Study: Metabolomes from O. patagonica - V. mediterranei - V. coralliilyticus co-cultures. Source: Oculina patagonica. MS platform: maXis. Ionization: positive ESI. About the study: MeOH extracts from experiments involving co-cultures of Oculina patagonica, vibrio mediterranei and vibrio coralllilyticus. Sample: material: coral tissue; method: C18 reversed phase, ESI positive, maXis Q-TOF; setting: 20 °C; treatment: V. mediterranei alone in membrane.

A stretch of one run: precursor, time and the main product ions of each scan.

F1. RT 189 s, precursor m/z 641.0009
x = [602.024, 641.005, 454.873, 529.788, 309.995, 329.992, 479.080, 363.009, 544.784, 590.268, 562.077, 597.950, 602.828, 484.927, 352.240, 395.969, 326.914, 471.976, 501.008, 603.019, 622.062, 477.996, 638.969, 456.985, 453.981, 578.904, 382.884, 600.724];
relInt = [100, 57, 32, 30, 30, 29, 28, 26, 24, 23, 20, 20, 20, 20, 19, 18, 18, 18, 18, 18, 17, 17, 16, 15, 15, 15, 12, 12];

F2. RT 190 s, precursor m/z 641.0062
x = [602.033, 413.025, 518.012, 640.998, 349.040, 373.989, 155.069, 456.838, 519.015, 486.848, 603.036, 307.957, 541.993, 338.987, 541.911, 541.009, 543.096, 540.984, 373.947, 338.121, 602.087, 506.785, 317.977, 234.971, 341.237, 539.993, 575.830, 632.357];
relInt = [100, 20, 17, 16, 15, 14, 13, 12, 12, 11, 11, 11, 11, 11, 11, 9, 9, 9, 8, 8, 7, 7, 7, 7, 6, 6, 5, 4];

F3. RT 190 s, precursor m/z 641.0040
x = [602.014, 603.042, 401.046, 226.130, 313.268, 356.981, 342.170, 418.887, 524.783, 617.973, 393.976, 455.986, 580.874, 622.020, 378.803, 571.020, 432.175, 538.808, 437.837, 584.016, 518.030, 521.904, 561.024, 597.968, 518.927, 581.507, 536.937, 586.317, 639.256];
relInt = [100, 40, 26, 22, 18, 17, 17, 16, 16, 15, 15, 14, 14, 14, 13, 13, 12, 12, 12, 12, 11, 11, 11, 11, 10, 10, 9, 8, 8];

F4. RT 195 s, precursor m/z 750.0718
x = [129.054, 644.011, 623.038, 713.991, 622.028, 332.227, 500.261, 706.969, 251.968, 660.974, 283.026, 629.845, 291.004, 696.928, 447.888, 420.212, 611.122, 444.792, 644.067, 640.797, 624.017, 695.977, 326.965, 602.032, 723.982, 333.970, 521.898, 588.891, 697.904, 602.060, 621.977, 677.987, 567.864, 657.982, 554.862, 630.044];
relInt = [100, 22, 15, 14, 14, 14, 14, 14, 14, 13, 13, 12, 12, 12, 11, 11, 11, 11, 10, 10, 9, 9, 9, 9, 9, 9, 9, 9, 8, 8, 8, 8, 8, 7, 7, 7];

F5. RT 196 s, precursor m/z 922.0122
x = [922.022, 303.235, 301.130, 414.849, 164.987, 793.636, 827.760, 339.150, 714.925, 432.887, 797.796, 662.940, 618.902, 753.926, 857.833];
relInt = [100, 15, 15, 15, 14, 13, 10, 10, 9, 8, 6, 6, 5, 5, 5];

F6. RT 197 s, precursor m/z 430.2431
x = [216.121, 159.066, 123.118, 217.124, 242.135, 428.223, 218.132, 430.244, 144.004, 258.919, 239.935];
relInt = [100, 47, 30, 20, 19, 13, 10, 10, 9, 9, 8];

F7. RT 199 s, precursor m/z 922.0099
x = [922.015, 488.908, 673.669, 175.035, 606.803, 643.999, 195.102, 315.071, 678.013, 166.860, 178.889, 301.068, 549.333, 567.628, 512.845, 621.696, 791.440, 665.031, 514.854, 712.222, 905.594, 757.812, 612.942];
relInt = [100, 20, 17, 16, 14, 13, 13, 13, 12, 12, 12, 10, 10, 9, 9, 8, 8, 8, 7, 7, 7, 6, 5];

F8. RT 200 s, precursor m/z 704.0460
x = [644.005, 645.003, 374.030, 624.498, 522.854, 548.982, 643.929, 224.985, 358.010, 539.993, 541.811, 324.750, 641.626, 687.990, 547.822, 530.185, 365.985, 377.001, 414.976, 368.724, 582.030, 646.976, 533.958, 542.011, 186.023, 653.358, 404.926, 406.844, 623.023, 688.612];
relInt = [100, 24, 20, 19, 18, 15, 15, 14, 13, 13, 13, 13, 12, 12, 12, 11, 11, 11, 10, 9, 9, 8, 8, 8, 8, 7, 7, 6, 6, 5];

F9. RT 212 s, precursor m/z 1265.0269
x = [644.008, 129.050, 637.304, 1067.865, 152.060, 645.049, 918.668, 1007.974, 623.888, 789.307, 1108.832, 1157.527, 828.507, 597.369, 934.883, 362.957, 1163.699, 857.849, 1054.933, 1053.736];
relInt = [100, 14, 12, 11, 10, 10, 9, 8, 8, 7, 7, 7, 7, 6, 6, 4, 4, 3, 3, 3];

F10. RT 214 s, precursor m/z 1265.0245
x = [644.015, 645.026, 622.035, 154.068, 653.904, 175.035, 133.990, 846.744, 280.146, 842.263, 196.069, 129.989, 328.991, 992.566, 643.936, 844.560, 216.918, 909.284, 1009.540, 984.575, 832.762, 884.895, 518.910, 595.889, 818.154, 786.645, 232.994, 830.685];
relInt = [100, 17, 15, 15, 13, 13, 12, 11, 10, 10, 10, 9, 9, 8, 8, 8, 8, 8, 8, 7, 6, 6, 6, 6, 5, 5, 4, 4];

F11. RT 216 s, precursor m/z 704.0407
x = [644.012, 645.018, 460.038, 643.963, 685.959, 458.061, 601.970, 207.054, 505.094, 637.972, 373.100, 395.033, 611.025, 531.783, 702.472, 529.960, 602.028, 687.516, 486.749, 646.024, 459.982, 545.700, 489.142, 582.717];
relInt = [100, 19, 15, 14, 14, 14, 13, 12, 12, 12, 11, 11, 10, 10, 9, 8, 8, 8, 8, 7, 7, 7, 7, 6];

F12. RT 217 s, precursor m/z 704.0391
x = [644.012, 602.027, 282.966, 658.175, 645.003, 403.096, 382.930, 186.126, 406.981, 477.868, 551.806, 520.804, 694.967, 623.036, 646.010, 590.163, 657.983, 544.885];
relInt = [100, 28, 10, 10, 10, 9, 9, 8, 8, 8, 8, 6, 6, 6, 5, 5, 5, 5];

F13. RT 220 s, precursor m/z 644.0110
x = [644.012, 602.019, 333.956, 494.256, 333.990, 371.382, 622.040, 603.044, 605.984, 355.051, 495.893, 541.015, 380.858, 515.945, 250.936, 522.006, 264.057, 313.905, 542.005, 639.960, 168.003, 304.818, 196.139, 418.095, 619.966, 351.963, 601.949, 604.022, 562.007, 476.977, 623.014, 412.927, 432.955, 468.962, 620.979, 478.418];
relInt = [100, 48, 18, 17, 17, 15, 15, 14, 14, 13, 13, 13, 12, 12, 12, 12, 11, 11, 11, 11, 11, 10, 10, 10, 10, 9, 9, 9, 9, 8, 8, 8, 8, 7, 7, 6];

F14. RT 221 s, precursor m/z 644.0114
x = [644.008, 602.023, 602.074, 506.223, 639.963, 414.935, 519.883, 603.990, 620.955, 435.971, 496.978, 191.959, 252.913, 504.905, 582.006, 378.829, 603.015, 603.956, 619.973, 641.430, 196.045, 455.992, 581.942, 333.079, 314.691, 518.014, 477.983, 542.055, 427.867];
relInt = [100, 65, 16, 16, 15, 15, 14, 13, 13, 12, 12, 11, 11, 11, 10, 9, 9, 9, 9, 9, 9, 9, 8, 8, 7, 7, 6, 5, 5];

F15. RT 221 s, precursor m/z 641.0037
x = [602.028, 640.999, 439.932, 478.006, 595.175, 519.989, 390.181, 543.027, 330.989, 392.814, 417.934, 538.001, 621.842, 506.914, 622.040, 603.061, 518.004, 638.341, 469.862, 601.613, 503.763, 550.991, 398.994, 483.529];
relInt = [100, 36, 20, 20, 18, 18, 16, 16, 15, 14, 14, 14, 14, 13, 13, 12, 12, 12, 12, 10, 10, 9, 8, 8];

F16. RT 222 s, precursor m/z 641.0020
x = [602.026, 640.999, 488.766, 561.123, 622.014, 403.791, 294.974, 540.006, 299.140, 489.003, 414.918, 519.985, 542.838, 589.237, 603.027, 371.967, 433.023, 436.031, 577.086, 601.259, 456.750, 409.976, 465.077, 510.990, 588.119];
relInt = [100, 34, 19, 14, 14, 13, 13, 13, 12, 12, 11, 9, 9, 8, 7, 6, 6, 6, 6, 6, 6, 6, 5, 5, 5];

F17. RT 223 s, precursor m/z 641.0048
x = [602.027, 388.900, 179.020, 160.945, 518.010, 504.887, 603.025, 477.983, 319.997, 458.740, 324.896, 545.226, 491.164, 641.012, 482.814, 399.993, 501.074, 445.690, 262.898, 323.097, 398.828, 582.022, 288.948, 454.815, 535.481, 585.165];
relInt = [100, 18, 17, 17, 15, 13, 12, 12, 12, 11, 11, 11, 11, 11, 11, 10, 10, 10, 9, 9, 9, 8, 8, 8, 7, 5];

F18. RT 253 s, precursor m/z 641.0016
x = [602.023, 641.006, 335.069, 414.793, 601.822, 599.984, 290.005, 254.823, 374.990, 581.944, 441.003, 516.855, 600.983, 579.111, 620.083, 603.030, 602.899, 451.132, 602.153, 207.135, 280.940, 638.285, 597.055, 601.380, 278.835];
relInt = [100, 25, 15, 15, 14, 12, 12, 11, 11, 11, 11, 10, 10, 9, 8, 8, 8, 7, 7, 7, 7, 7, 7, 7, 6];

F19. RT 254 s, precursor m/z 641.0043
x = [602.032, 193.046, 521.023, 619.980, 480.960, 115.958, 632.011, 183.028, 442.992, 297.923, 603.090, 475.993, 540.003, 326.861, 641.008, 557.303, 573.246, 271.153, 445.157, 300.988, 223.952, 560.963, 453.200, 601.932, 603.028, 486.844, 456.805, 490.855, 556.800, 441.770, 540.996, 595.959, 552.987, 359.015, 474.964, 267.949];
relInt = [100, 21, 21, 17, 17, 17, 17, 16, 15, 14, 14, 14, 14, 13, 13, 12, 12, 12, 12, 11, 11, 10, 10, 10, 10, 9, 9, 9, 9, 8, 8, 8, 8, 8, 8, 7];

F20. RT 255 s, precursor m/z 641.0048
x = [602.022, 603.036, 370.064, 475.984, 366.876, 515.102, 124.982, 526.841, 341.231, 543.004, 234.074, 517.087, 213.158, 309.020, 381.009, 562.029, 521.988, 605.891, 283.085, 529.714, 607.475, 493.945, 638.267, 458.034, 637.700];
relInt = [100, 28, 25, 25, 24, 23, 22, 20, 19, 18, 18, 18, 17, 17, 17, 17, 15, 15, 15, 15, 15, 13, 12, 10, 9];

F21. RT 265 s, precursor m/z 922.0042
x = [922.014, 218.916, 644.008, 416.897, 742.384, 622.040, 582.087, 793.178, 475.034, 680.978, 414.779, 591.535, 398.980, 780.046, 192.849, 424.877, 802.934, 541.339, 637.327, 643.310, 631.332, 818.848, 854.374, 710.263, 671.114, 289.111, 417.068, 781.803, 448.878, 644.975, 902.856, 297.244, 623.029, 800.927, 428.316, 838.657];
relInt = [100, 14, 12, 12, 12, 11, 11, 11, 11, 10, 10, 9, 9, 9, 9, 8, 8, 7, 7, 7, 7, 7, 7, 6, 6, 6, 6, 6, 5, 5, 5, 5, 5, 5, 4, 4];

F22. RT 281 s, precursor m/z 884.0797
x = [263.055, 644.016, 265.051, 521.260, 264.057, 496.059, 341.003, 646.029, 245.073, 473.886, 266.052, 560.772, 736.886, 280.819, 294.005, 313.128, 416.977, 644.281, 490.993, 686.960, 645.000, 791.050, 524.856, 623.042, 271.155, 453.249, 608.937, 627.262, 686.682];
relInt = [100, 29, 11, 9, 9, 9, 8, 7, 7, 7, 6, 6, 6, 6, 6, 6, 5, 5, 4, 4, 4, 4, 4, 3, 3, 3, 3, 3, 3];

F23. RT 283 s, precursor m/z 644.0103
x = [644.014, 602.025, 518.003, 342.904, 248.908, 357.050, 360.236, 498.001, 542.040, 541.992, 640.997, 366.956, 195.053, 509.031, 302.883, 603.016, 623.033, 156.943, 542.818, 414.120, 605.441, 337.992, 532.909, 446.872, 466.774, 414.965, 553.033];
relInt = [100, 33, 21, 17, 15, 13, 12, 12, 12, 11, 11, 11, 11, 11, 10, 10, 10, 10, 10, 9, 9, 8, 8, 7, 6, 5, 5];

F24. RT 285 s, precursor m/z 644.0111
x = [644.011, 602.021, 582.022, 515.168, 603.018, 603.050, 526.998, 568.998, 246.888, 293.011, 518.014, 255.901, 451.018, 262.259, 303.982, 288.909, 472.764, 434.663, 386.746, 456.005, 390.881, 467.135, 351.866, 315.036, 478.985, 525.033, 573.049, 580.937, 581.778, 599.955];
relInt = [100, 39, 17, 11, 11, 11, 11, 11, 11, 11, 10, 10, 10, 10, 10, 9, 8, 8, 7, 7, 7, 7, 7, 6, 6, 6, 6, 6, 5, 4];

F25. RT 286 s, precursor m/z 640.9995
x = [602.012, 603.034, 344.878, 455.989, 296.943, 457.103, 327.998, 332.890, 530.698, 528.004, 347.976, 393.982, 431.167, 459.963, 188.866, 522.780, 257.139, 549.968, 577.114, 352.985, 355.202, 454.161, 479.967, 259.105, 575.061, 348.696, 478.985];
relInt = [100, 59, 36, 35, 34, 29, 26, 23, 21, 20, 19, 19, 19, 19, 19, 18, 16, 16, 16, 15, 15, 15, 15, 15, 14, 13, 10];

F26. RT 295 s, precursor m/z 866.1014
x = [245.080, 644.013, 246.078, 244.101, 810.882, 321.105, 729.693, 231.166, 371.062, 315.018, 116.075, 182.060, 261.036, 246.162, 681.860, 406.906, 622.006, 745.015, 766.676, 260.939, 511.116, 646.018, 580.794, 450.475, 485.033, 692.033];
relInt = [100, 17, 15, 5, 5, 4, 4, 4, 4, 4, 3, 3, 3, 3, 3, 3, 3, 3, 3, 3, 3, 2, 2, 2, 2, 2];

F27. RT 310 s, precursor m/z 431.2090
x = [133.065, 323.812, 107.084, 151.074, 184.084, 188.143, 188.007, 216.122, 251.089, 136.915, 391.151, 297.136, 345.206, 151.047, 194.093, 190.842, 191.910, 302.948, 408.007, 223.042, 366.013];
relInt = [100, 15, 13, 13, 12, 11, 11, 10, 10, 10, 10, 9, 9, 9, 9, 8, 8, 8, 7, 7, 5];

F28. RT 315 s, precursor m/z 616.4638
x = [117.087, 539.996, 135.081, 125.059, 380.989, 285.061, 476.846, 353.963, 462.957, 336.918, 558.014, 224.941, 259.151, 575.283, 518.003, 572.027, 396.827];
relInt = [100, 71, 62, 58, 46, 43, 42, 40, 38, 36, 32, 31, 31, 31, 29, 28, 21];

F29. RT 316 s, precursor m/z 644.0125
x = [644.011, 602.021, 527.174, 562.012, 462.497, 331.952, 313.213, 496.138, 621.988, 276.937, 440.978, 312.220, 208.924, 314.282, 349.874, 282.870, 496.805, 248.998, 460.930, 361.790, 474.152, 248.167, 510.972, 640.999, 424.120, 472.000, 603.026, 639.979, 474.001, 418.093];
relInt = [100, 19, 15, 15, 14, 14, 14, 14, 14, 14, 13, 12, 12, 12, 12, 11, 11, 11, 10, 10, 9, 8, 8, 8, 8, 7, 7, 7, 7, 6];

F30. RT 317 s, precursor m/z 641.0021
x = [602.002, 602.057, 543.037, 641.010, 407.128, 526.480, 520.431, 415.080, 483.363, 508.989, 540.888, 523.879, 602.135, 437.315, 603.026, 622.071, 625.498, 400.831, 617.985, 518.481, 598.016, 275.110];
relInt = [100, 90, 70, 68, 56, 50, 44, 42, 37, 37, 35, 34, 33, 31, 31, 31, 28, 27, 26, 25, 21, 17];

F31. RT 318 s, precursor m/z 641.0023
x = [602.044, 399.065, 466.808, 623.030, 407.149, 577.949, 424.237, 422.723, 477.992, 622.035, 481.995, 541.067, 457.000, 581.721, 169.094, 326.896, 556.922, 359.868, 544.895, 515.203, 338.989, 287.120, 593.974, 621.974, 325.208, 436.042, 538.943, 165.958, 581.196, 304.988, 413.178, 421.054, 425.841, 498.940, 582.009, 638.988];
relInt = [100, 32, 23, 22, 21, 21, 19, 19, 19, 19, 18, 18, 18, 18, 17, 17, 16, 15, 15, 14, 13, 13, 13, 13, 12, 12, 12, 11, 11, 11, 11, 11, 11, 11, 11, 11];

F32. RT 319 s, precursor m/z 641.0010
x = [602.022, 588.175, 539.993, 272.953, 260.910, 350.192, 443.052, 562.005, 289.032, 567.071, 603.071, 442.878, 442.763, 517.994, 398.205, 474.981, 373.233, 602.083, 333.199, 512.037, 599.098, 329.142, 539.017, 630.988, 325.178, 575.290, 583.004, 305.135, 461.347, 542.023, 510.756, 230.901, 537.065, 341.856, 448.821, 500.479];
relInt = [100, 20, 20, 18, 17, 16, 16, 15, 15, 15, 15, 14, 14, 14, 13, 13, 13, 13, 12, 12, 12, 12, 11, 11, 11, 11, 10, 10, 10, 10, 10, 10, 10, 9, 9, 9];

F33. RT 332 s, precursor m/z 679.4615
x = [679.460, 222.023, 187.024, 319.197, 598.002, 416.967, 255.165, 136.923, 290.856, 501.074, 493.251, 210.113, 478.798, 622.064, 594.987, 409.137, 539.968, 399.221, 581.275, 368.894, 438.905, 375.016, 425.194];
relInt = [100, 20, 19, 19, 18, 15, 14, 14, 13, 12, 12, 12, 10, 9, 8, 8, 8, 7, 7, 7, 6, 5, 5];

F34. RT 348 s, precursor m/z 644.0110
x = [644.010, 603.033, 602.025, 319.999, 520.003, 262.242, 296.199, 337.263, 462.984, 561.412, 540.001, 234.079, 272.092, 339.214, 325.065, 408.180, 414.885, 416.938, 602.993, 141.034, 639.967, 213.089, 209.076, 571.353, 300.967, 537.121, 453.182, 485.772, 518.492, 331.100, 344.212];
relInt = [100, 26, 23, 22, 19, 18, 18, 17, 17, 17, 16, 16, 16, 15, 14, 14, 14, 14, 13, 13, 12, 11, 10, 9, 9, 9, 9, 8, 7, 6, 5];

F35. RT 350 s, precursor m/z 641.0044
x = [602.016, 338.936, 362.221, 525.042, 619.958, 522.006, 181.038, 338.179, 579.101, 580.246, 599.033, 117.994, 585.044, 558.047, 477.051, 518.490, 549.884, 573.307, 496.991, 623.083, 373.948, 311.991, 625.443, 347.988, 387.774, 612.899, 622.028, 517.995, 581.111, 251.127, 521.663, 434.787, 621.293, 621.951, 363.182, 327.001];
relInt = [100, 31, 30, 30, 28, 27, 27, 27, 27, 26, 24, 23, 23, 23, 23, 23, 22, 22, 21, 21, 21, 21, 21, 19, 19, 18, 18, 17, 16, 15, 13, 12, 11, 11, 11, 10];

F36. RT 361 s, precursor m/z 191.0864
x = [189.071, 191.087, 165.088, 162.080];
relInt = [100, 96, 13, 9];

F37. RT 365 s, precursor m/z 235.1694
x = [235.167, 179.105, 219.138, 123.044, 130.072, 180.107, 149.100, 158.016, 163.069, 151.985, 181.110, 220.135, 189.170, 153.024, 145.014];
relInt = [100, 71, 13, 10, 6, 5, 4, 4, 4, 4, 4, 4, 3, 3, 3];

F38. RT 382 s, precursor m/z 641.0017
x = [602.032, 327.000, 177.020, 570.958, 162.010, 218.045, 276.902, 179.084, 581.008, 300.923, 537.123, 388.698, 387.279, 487.087, 223.062, 239.009, 477.996, 578.983, 481.821, 519.516, 209.116, 344.731, 537.094, 497.361, 517.984, 229.256, 501.366, 97.105];
relInt = [100, 85, 79, 63, 62, 58, 55, 52, 52, 51, 48, 42, 42, 42, 41, 40, 38, 37, 36, 36, 34, 33, 30, 28, 27, 26, 26, 20];

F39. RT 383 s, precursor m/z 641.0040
x = [602.035, 562.414, 629.294, 625.514, 518.489, 262.251, 355.066, 536.230, 360.897, 414.070, 500.478, 302.847, 342.919, 397.343, 284.991, 422.319, 297.211, 621.199, 541.374, 577.108, 561.406, 508.888, 517.368, 161.996, 633.561];
relInt = [100, 95, 91, 85, 78, 72, 72, 70, 66, 65, 65, 62, 62, 62, 61, 61, 47, 46, 45, 44, 43, 41, 38, 28, 26];

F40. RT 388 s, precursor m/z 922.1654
x = [301.140, 644.015, 209.112, 303.137, 255.058, 919.513, 475.733, 302.184, 608.976, 302.148, 405.896, 726.191, 797.223, 575.012, 245.077, 434.862, 702.050, 859.127, 790.991, 861.857, 643.959, 774.402, 756.937, 863.051, 799.059, 532.164, 746.162, 555.692, 657.448, 858.182, 271.101, 852.682];
relInt = [100, 15, 9, 9, 8, 8, 8, 7, 7, 6, 6, 6, 6, 6, 5, 5, 5, 5, 5, 5, 4, 4, 4, 4, 4, 3, 3, 3, 3, 3, 2, 2];
